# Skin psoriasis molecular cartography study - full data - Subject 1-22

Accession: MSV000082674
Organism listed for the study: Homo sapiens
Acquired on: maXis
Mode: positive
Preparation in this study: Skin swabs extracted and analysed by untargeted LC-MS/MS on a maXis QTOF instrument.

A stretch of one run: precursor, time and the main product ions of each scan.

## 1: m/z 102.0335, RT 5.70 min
79.0173/63
88.0270/100
91.0265/51
97.0287/59
100.0319/75

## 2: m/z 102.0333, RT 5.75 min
80.0732/44
88.0257/44
88.2541/11
89.2373/16
90.5246/36
97.5266/40
99.0204/41
99.5304/100

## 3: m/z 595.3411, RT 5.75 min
109.0650/25
150.0962/31
249.1871/42
294.1223/29
296.1646/30
377.2343/25
389.2595/35
442.2057/29
467.2010/26
559.2895/39
577.3260/34
592.3392/34
593.3437/39
595.3428/100

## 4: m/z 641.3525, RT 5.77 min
110.1055/28
183.1047/31
189.1156/28
227.1271/100
246.1607/28
305.1471/45
397.2213/58
405.2821/28
415.2396/31
453.2442/32
541.3678/28
623.3393/39
639.3433/94
639.3992/48

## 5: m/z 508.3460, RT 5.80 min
83.0841/32
95.0452/33
159.0997/31
169.1275/33
187.1482/29
227.1285/100
249.1210/30
275.1945/28
276.1285/33
315.0713/28
415.2799/29
440.9561/28
465.2861/42
506.3241/43

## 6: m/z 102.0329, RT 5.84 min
79.0171/100
84.9575/26
88.0237/51
97.0278/76

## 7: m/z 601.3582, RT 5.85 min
135.0798/80
214.1232/100
237.1202/88
269.1668/77
294.1292/84
297.1645/81
303.3130/76
369.1735/80
399.3174/72
581.3454/76
583.3406/74
585.4941/71
593.8260/84
599.3844/87

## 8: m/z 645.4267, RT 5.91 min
151.0719/33
161.0996/37
177.1180/34
237.1232/33
325.2408/35
355.2134/33
358.6876/34
394.2880/33
421.1262/34
469.3346/36
554.3357/35
567.3291/53
609.4186/100
613.3782/33

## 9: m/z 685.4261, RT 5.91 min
115.0387/26
195.1015/20
199.1037/20
210.9438/21
245.0900/22
327.1832/22
367.2068/20
421.2200/22
447.3497/23
449.3618/20
469.2614/23
569.3290/23
682.3506/21
685.4250/100

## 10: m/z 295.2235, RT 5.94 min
109.1065/29
141.1255/31
157.1201/28
196.8967/35
197.1506/33
221.1202/31
222.1175/28
245.0465/30
255.2329/25
261.1486/33
261.2193/26
277.1790/31
278.1807/28
295.2275/100

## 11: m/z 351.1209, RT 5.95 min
201.1316/34
223.0936/25
227.1440/41
236.0960/48
246.2806/27
253.2115/35
298.1697/33
313.2115/36
315.1425/30
315.2166/40
329.2004/27
335.1605/25
349.1664/39
351.1190/100

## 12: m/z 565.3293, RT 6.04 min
213.1178/40
269.1231/42
293.2100/61
299.1417/45
323.2327/40
348.7427/39
371.1623/37
414.2479/37
416.1883/37
441.2280/37
562.3545/47
562.7739/53
563.3512/45
565.3300/100

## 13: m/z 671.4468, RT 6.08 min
135.1145/14
175.0762/13
199.1440/13
217.0889/13
236.1294/13
257.1612/14
407.2336/13
477.2622/13
502.3290/15
511.3328/18
545.9894/15
595.3286/14
669.4162/14
671.4451/100

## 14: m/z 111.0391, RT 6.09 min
79.0165/29
87.0036/73
87.8903/46
88.0235/100
96.0091/90
99.0141/100
109.0152/59

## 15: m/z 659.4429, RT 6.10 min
175.1525/57
193.1303/47
215.1428/45
241.1103/46
299.1829/46
343.2405/46
363.3449/49
471.3179/47
589.8263/50
623.4240/64
625.4059/47
639.3758/100
642.4163/56
644.4628/45

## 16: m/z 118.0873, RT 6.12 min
118.0865/100
118.5340/27
118.5556/8

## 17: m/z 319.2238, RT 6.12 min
111.0420/68
139.1487/74
156.0331/76
217.0713/77
231.0857/59
235.1132/100
256.2357/76
263.0797/62
270.9701/62
273.0717/66
299.1623/84
300.7115/80
301.2392/68
309.6854/72

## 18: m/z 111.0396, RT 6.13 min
87.0044/100
88.0245/58
92.9465/82
97.0305/72
99.0184/94
111.0399/75

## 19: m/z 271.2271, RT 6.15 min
85.0620/58
95.0744/31
95.0880/29
111.0819/41
111.1176/31
113.0961/41
137.1393/39
141.0547/34
158.1260/31
225.2245/29
235.2022/32
253.2234/34
255.2425/29
271.2299/100

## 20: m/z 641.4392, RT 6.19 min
76.0981/54
123.1161/58
137.1329/100
159.1199/68
189.1143/56
295.1904/56
324.2950/58
381.2761/63
405.3142/86
453.2470/71
468.3232/54
623.4339/69
639.4122/85
641.4438/70

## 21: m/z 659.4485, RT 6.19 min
127.1074/43
137.1356/55
189.1335/52
207.1413/41
209.0943/57
227.1288/48
241.1535/48
295.1699/53
301.1806/42
521.3254/48
580.4109/48
623.4232/100
657.3556/52
657.4012/45

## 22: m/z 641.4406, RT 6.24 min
187.0806/39
187.1567/34
188.1371/41
219.1001/47
229.1709/47
253.1919/37
259.1726/35
277.2050/36
321.2259/36
324.9866/40
347.2078/35
623.4286/100
638.4330/41
639.3636/40

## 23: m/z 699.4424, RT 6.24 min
140.0649/41
189.1118/35
209.1578/38
215.1835/35
229.1258/46
347.1633/38
387.2347/35
409.0694/37
415.1713/40
455.2220/37
661.3989/39
697.4245/82
697.4713/51
699.4437/100

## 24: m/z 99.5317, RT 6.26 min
88.0041/56
88.0209/100

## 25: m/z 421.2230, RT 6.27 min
125.0695/23
147.0842/17
149.1043/21
171.1400/20
179.1107/20
295.0132/16
341.2652/100
342.1001/21
342.2735/24
386.1558/19
405.3027/17
405.3587/17
419.1831/29
421.2192/23

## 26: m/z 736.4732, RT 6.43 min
87.0462/48
133.0875/100
134.8995/46
177.1136/57
184.0743/60
196.9301/48
247.1326/45
283.0224/46
284.3302/93
295.0673/45
512.3317/45
556.3875/45
562.3303/48
623.3365/54

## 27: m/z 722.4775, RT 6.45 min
89.0621/30
127.1342/33
152.0680/30
171.1034/42
184.0757/38
199.0953/32
281.1794/29
284.3345/68
349.3034/32
393.1953/29
713.9737/42
714.9565/37
719.5496/61
722.4813/100

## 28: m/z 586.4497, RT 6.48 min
89.0590/28
124.0775/19
133.0865/37
134.0881/18
151.1282/17
221.1498/20
239.1457/17
266.1713/20
287.2625/28
288.2672/18
337.1721/17
372.2393/17
569.4274/46
586.4537/100

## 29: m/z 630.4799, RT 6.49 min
115.0836/23
117.0927/23
133.0881/42
161.1182/22
217.1411/23
227.1366/33
247.2142/36
261.0363/23
301.0945/22
478.3617/27
523.3020/29
593.3755/22
611.4309/23
630.4808/100

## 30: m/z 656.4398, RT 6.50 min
133.0850/29
197.0993/27
227.1992/100
228.1998/30
269.2875/26
291.2316/24
292.8861/25
407.2057/32
408.2253/27
497.1386/39
561.3928/49
647.9311/28
654.4306/40
656.4318/30

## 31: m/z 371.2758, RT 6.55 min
105.0724/11
107.0728/9
122.1101/9
125.0982/9
130.0490/9
187.0260/10
252.2624/8
283.2642/30
284.2780/9
336.2940/8
354.2985/11
361.9062/10
369.2191/11
371.2777/100

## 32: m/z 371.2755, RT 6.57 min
119.0844/46
149.0944/46
181.1061/50
187.1457/45
213.0772/39
227.1228/46
230.2010/44
260.1216/43
261.0651/51
263.0861/50
283.2594/100
300.1809/60
315.2480/40
371.2783/98

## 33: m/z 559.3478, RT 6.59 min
97.1064/92
121.0535/81
125.0989/77
189.1115/90
191.1070/82
228.8156/77
245.1595/77
278.2535/86
308.1269/81
372.2544/77
505.3542/80
541.3807/89
553.3625/82
556.4393/100

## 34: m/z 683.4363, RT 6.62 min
125.0960/77
133.1109/92
157.1101/100
163.1498/84
189.1075/83
213.1177/93
276.1518/75
307.2133/81
327.1939/87
337.2998/87
415.1667/81
495.3093/76
583.3743/77
679.3715/79

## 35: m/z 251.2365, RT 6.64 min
96.0928/43
98.9729/42
109.1003/41
115.9595/45
132.8914/36
137.1322/42
163.1473/28
169.1623/67
217.1180/46
224.0891/35
231.1490/44
239.0403/31
239.1417/29
251.2384/100

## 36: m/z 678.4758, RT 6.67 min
185.0925/47
200.1288/50
201.0636/47
247.2070/65
272.1000/49
277.1106/55
280.1668/54
305.2200/47
353.2377/67
391.3132/53
520.3587/52
601.8503/49
676.3848/48
678.4730/100

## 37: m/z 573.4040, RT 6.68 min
89.0702/76
100.8946/60
170.0751/67
175.1066/65
177.1084/62
275.1583/61
283.1796/63
297.1574/72
307.2377/64
381.2836/70
564.8878/61
567.3810/63
568.3758/60
573.3992/100

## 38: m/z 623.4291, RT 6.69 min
137.1337/66
159.1199/48
177.1206/54
185.0790/43
199.1289/51
229.1881/43
243.1517/59
287.9600/51
346.6592/43
565.2758/49
620.4364/49
621.4091/43
621.4486/53
623.4238/100

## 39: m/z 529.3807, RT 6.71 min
99.0442/46
133.0830/100
161.1350/39
201.1511/39
211.0912/39
284.1743/40
355.2997/42
377.2498/41
385.1990/39
391.3079/39
493.3515/41
509.2903/41
523.3478/61
527.4346/45

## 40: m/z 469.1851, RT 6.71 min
85.0989/45
88.0525/58
102.0662/51
125.0983/47
133.0886/100
155.1058/66
177.1211/45
235.0934/53
243.1364/45
257.2696/49
293.1175/47
389.3184/46
401.1269/55
469.1855/60

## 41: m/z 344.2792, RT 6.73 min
86.9647/25
88.0417/23
106.0512/100
107.0584/24
114.0919/18
117.9374/21
121.0996/18
239.2464/19
245.2271/19
263.2314/23
281.2529/21
327.3009/18
332.7263/24
344.2751/63

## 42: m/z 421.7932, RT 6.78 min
89.0592/80
107.0707/40
144.0762/40
146.0948/46
177.1206/43
199.1289/46
229.1315/45
232.1287/100
247.1421/45
314.7434/43
318.7072/41
329.1880/62
407.3297/73
413.2869/52

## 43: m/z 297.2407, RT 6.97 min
81.0689/63
91.0550/85
95.0822/72
117.0862/75
177.1154/77
182.0571/96
185.1873/66
193.0909/95
255.2202/70
261.2515/79
278.1675/79
281.2598/71
295.1085/100
295.2997/75

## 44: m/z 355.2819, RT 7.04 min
90.0523/6
100.0676/7
129.1009/6
163.1143/7
215.0200/8
293.2569/7
314.2639/10
331.2984/7
337.2816/7
338.1182/8
338.3741/7
348.2379/7
349.3146/7
355.2826/100

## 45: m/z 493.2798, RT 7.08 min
105.0642/10
114.0960/10
133.0816/9
168.0434/9
189.1305/10
369.3143/9
385.2570/8
413.3236/100
414.3276/31
415.3250/9
475.2746/8
479.4138/14
491.2927/9
491.3416/12

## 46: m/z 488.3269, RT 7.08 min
95.0472/23
95.0859/28
133.0816/25
151.0400/23
177.1073/34
190.1188/23
217.1208/28
218.8614/29
258.1646/27
341.1844/23
391.3421/100
408.3933/27
409.3701/30
486.3596/30

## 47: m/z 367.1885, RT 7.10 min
86.1028/29
89.0590/31
114.0536/28
139.1064/33
142.9410/49
203.1777/31
219.0380/32
290.9261/30
316.2017/30
324.3225/70
344.2086/31
354.6853/29
365.1355/32
367.1902/100

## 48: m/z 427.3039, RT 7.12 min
141.1208/8
199.1346/11
227.0989/12
235.1742/12
311.3008/17
327.2156/7
364.1411/9
395.3784/9
410.2841/10
411.3559/7
411.3817/7
421.2854/7
425.2827/11
427.3023/100

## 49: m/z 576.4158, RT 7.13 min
171.1242/15
181.1222/14
283.1497/15
283.2500/14
329.2686/14
340.2087/14
387.2383/14
391.2977/14
413.3768/25
413.4148/16
480.4029/19
481.8113/17
482.3875/14
576.4147/100

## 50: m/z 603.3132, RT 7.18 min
163.0813/15
164.9603/18
189.1526/13
193.1157/17
265.1020/21
340.2710/13
395.3704/17
411.1664/12
450.2346/13
453.1583/13
483.3748/18
496.3452/14
576.8483/12
603.3132/100

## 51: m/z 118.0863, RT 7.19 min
113.9698/31
118.0863/100

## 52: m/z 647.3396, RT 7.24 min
101.0645/6
163.1456/5
374.7750/6
501.3404/6
527.3969/13
528.3925/6
567.3676/6
575.4360/5
603.7787/6
613.4204/7
645.3565/7
645.4020/6
645.4360/10
647.3420/100

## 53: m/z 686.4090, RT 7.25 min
178.1700/9
213.1241/9
215.1046/10
217.1709/10
307.2031/9
357.1532/9
371.2772/9
387.2430/9
589.4283/100
590.4302/50
591.4340/16
653.4593/9
669.4031/9
684.4822/9

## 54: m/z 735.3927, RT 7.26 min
89.0684/7
224.1427/7
227.1228/12
377.7325/6
381.1906/7
483.3702/6
572.4069/8
615.4413/16
635.4157/6
635.4608/7
733.3994/8
733.4608/8
733.5197/8
735.3922/100

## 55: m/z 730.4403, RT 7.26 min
133.0886/8
139.0750/8
165.0905/8
210.1535/10
211.1460/8
217.1679/8
227.1228/9
245.1460/9
251.1838/8
435.3264/15
439.2424/9
633.4545/100
634.4588/31
635.4665/18

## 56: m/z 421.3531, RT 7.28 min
87.0462/26
133.0870/100
149.1356/38
165.0547/25
213.1642/30
239.1508/71
271.2638/66
322.7038/30
339.2944/34
352.2149/27
360.2178/26
372.2430/32
372.7456/51
421.3471/50

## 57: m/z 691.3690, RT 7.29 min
125.0626/43
133.0977/47
191.1757/37
199.0981/33
223.1438/34
228.1343/37
308.1026/33
312.2022/33
331.1542/34
469.2312/35
569.1441/42
638.4460/33
689.4303/54
691.3724/100

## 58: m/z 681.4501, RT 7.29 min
137.1323/43
151.1461/50
163.1448/45
189.1357/45
213.1207/53
290.2112/45
362.2014/47
422.2692/45
439.2632/44
497.2424/47
625.3236/46
678.4643/70
679.4479/100
681.4547/87

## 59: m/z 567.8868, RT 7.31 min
99.1134/68
133.0844/35
166.0600/35
173.1012/35
177.1130/57
221.1394/56
381.1920/37
450.7621/36
548.3471/36
556.8935/38
557.9102/40
559.9150/36
565.3779/100
567.8918/87

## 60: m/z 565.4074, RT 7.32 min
83.0879/73
133.0878/56
161.0618/57
181.1222/54
295.1904/53
297.2022/58
311.2126/54
351.1935/53
377.2884/64
455.2429/58
556.8964/100
557.4120/69
563.2834/69
565.4020/79
